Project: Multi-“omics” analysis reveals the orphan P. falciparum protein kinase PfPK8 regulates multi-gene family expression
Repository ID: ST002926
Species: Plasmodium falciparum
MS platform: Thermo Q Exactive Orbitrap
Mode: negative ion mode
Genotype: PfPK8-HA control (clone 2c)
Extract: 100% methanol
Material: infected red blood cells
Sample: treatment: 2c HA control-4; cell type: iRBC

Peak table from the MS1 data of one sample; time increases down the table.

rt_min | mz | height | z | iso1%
8.72 | 257.151 | 2.4e5 | 1 | 15
8.72 | 130.051 | 1.5e5 | - | -
8.73 | 623.270 | 7.1e4 | - | -
8.75 | 213.124 | 2.0e5 | - | -
8.75 | 385.173 | 6.6e4 | - | -
8.75 | 383.176 | 5.1e4 | - | -
8.80 | 91.022 | 6.8e4 | - | -
8.80 | 212.835 | 6.2e4 | - | -
8.81 | 89.018 | 9.2e4 | - | -
8.81 | 190.037 | 5.1e4 | - | -
8.84 | 299.066 | 7.3e4 | - | -
8.84 | 88.040 | 6.5e4 | - | -
8.84 | 101.736 | 5.1e4 | - | -
8.86 | 261.069 | 4.9e4 | - | -
8.88 | 519.154 | 6.8e4 | - | -
8.88 | 319.037 | 6.7e4 | - | -
8.91 | 303.063 | 4.5e4 | - | -
8.92 | 237.071 | 3.5e5 | - | -
8.92 | 448.179 | 2.3e5 | - | -
8.94 | 275.047 | 2.1e5 | - | -
8.94 | 260.077 | 8.8e4 | - | -
8.94 | 257.058 | 5.1e4 | - | -
8.96 | 317.125 | 5.8e4 | - | -
8.97 | 341.146 | 2.0e5 | 1 | 23
8.97 | 515.144 | 6.7e4 | - | -
8.99 | 499.170 | 1.2e5 | - | -
8.99 | 160.061 | 6.1e4 | - | -
9.00 | 185.112 | 1.3e5 | - | -
9.00 | 757.253 | 5.6e4 | - | -
9.02 | 579.244 | 1.3e5 | 1 | 29
9.02 | 463.259 | 4.9e4 | - | -
9.04 | 89.030 | 1.7e5 | - | -
9.04 | 112.994 | 1.5e5 | - | -
9.04 | 237.051 | 1.4e5 | - | -
9.04 | 237.138 | 6.9e4 | - | -
9.04 | 751.243 | 6.6e4 | - | -
9.04 | 98.967 | 6.6e4 | - | -
9.05 | 917.600 | 2.1e5 | 1 | 29
9.07 | 513.146 | 2.9e5 | - | -
9.07 | 654.285 | 8.6e4 | - | -
9.07 | 359.125 | 6.2e4 | - | -
9.08 | 91.028 | 7.8e4 | - | -
9.08 | 705.423 | 5.2e4 | - | -
9.10 | 168.050 | 4.9e4 | - | -
9.10 | 449.182 | 4.8e4 | - | -
9.11 | 608.335 | 5.4e4 | - | -
9.11 | 258.134 | 5.3e4 | - | -
9.13 | 220.124 | 7.3e4 | - | -
9.15 | 851.488 | 2.3e5 | 1 | 65
9.15 | 696.299 | 1.6e5 | 1 | 43
9.15 | 495.249 | 8.4e4 | - | -
9.15 | 480.182 | 8.2e4 | - | -
9.15 | 499.252 | 8.1e4 | - | -
9.15 | 134.047 | 7.1e4 | - | -
9.15 | 93.973 | 6.0e4 | - | -
9.16 | 675.390 | 3.9e5 | 1 | 40
9.16 | 620.272 | 1.1e5 | - | -
9.16 | 934.399 | 6.1e4 | - | -
9.16 | 239.061 | 5.7e4 | - | -
9.16 | 213.186 | 5.5e4 | - | -
9.16 | 128.041 | 5.0e4 | - | -
9.18 | 103.015 | 7.9e4 | - | -
9.18 | 152.018 | 7.6e4 | - | -
9.18 | 199.097 | 5.1e4 | - | -
9.19 | 129.019 | 5.6e4 | - | -
9.19 | 236.105 | 5.0e4 | - | -
9.21 | 173.093 | 1.6e5 | - | -
9.23 | 624.336 | 6.5e4 | - | -
9.24 | 89.029 | 1.3e5 | - | -
9.24 | 516.330 | 1.0e5 | - | -
9.26 | 237.187 | 6.2e4 | - | -
9.27 | 112.977 | 1.3e5 | - | -
9.27 | 328.045 | 1.2e5 | - | -
9.27 | 514.149 | 7.6e4 | - | -
9.29 | 237.137 | 1.6e5 | - | -
9.29 | 112.994 | 1.3e5 | - | -
9.29 | 93.973 | 7.6e4 | - | -
9.29 | 717.527 | 6.0e4 | - | -
9.29 | 534.236 | 5.9e4 | - | -
9.31 | 237.052 | 3.5e5 | - | -
9.31 | 382.173 | 2.5e5 | - | -
9.31 | 251.070 | 1.2e5 | - | -
9.32 | 193.071 | 6.0e4 | - | -
9.32 | 127.897 | 5.7e4 | - | -
9.34 | 547.317 | 7.5e4 | - | -
9.34 | 335.069 | 7.3e4 | - | -
9.35 | 737.269 | 8.1e4 | - | -
9.37 | 650.319 | 1.1e5 | - | -
9.39 | 253.131 | 1.1e5 | - | -
9.40 | 100.985 | 1.5e5 | - | -
9.40 | 203.104 | 8.3e4 | - | -
9.40 | 211.145 | 6.8e4 | - | -
9.42 | 455.182 | 1.6e5 | - | -
9.42 | 119.050 | 7.4e4 | - | -
9.43 | 412.220 | 2.1e5 | 1 | 29
9.43 | 296.137 | 6.2e4 | - | -
9.45 | 973.370 | 7.3e4 | - | -
9.48 | 112.993 | 1.4e5 | - | -
9.48 | 1211.467 | 7.9e4 | - | -
9.48 | 223.798 | 7.1e4 | - | -
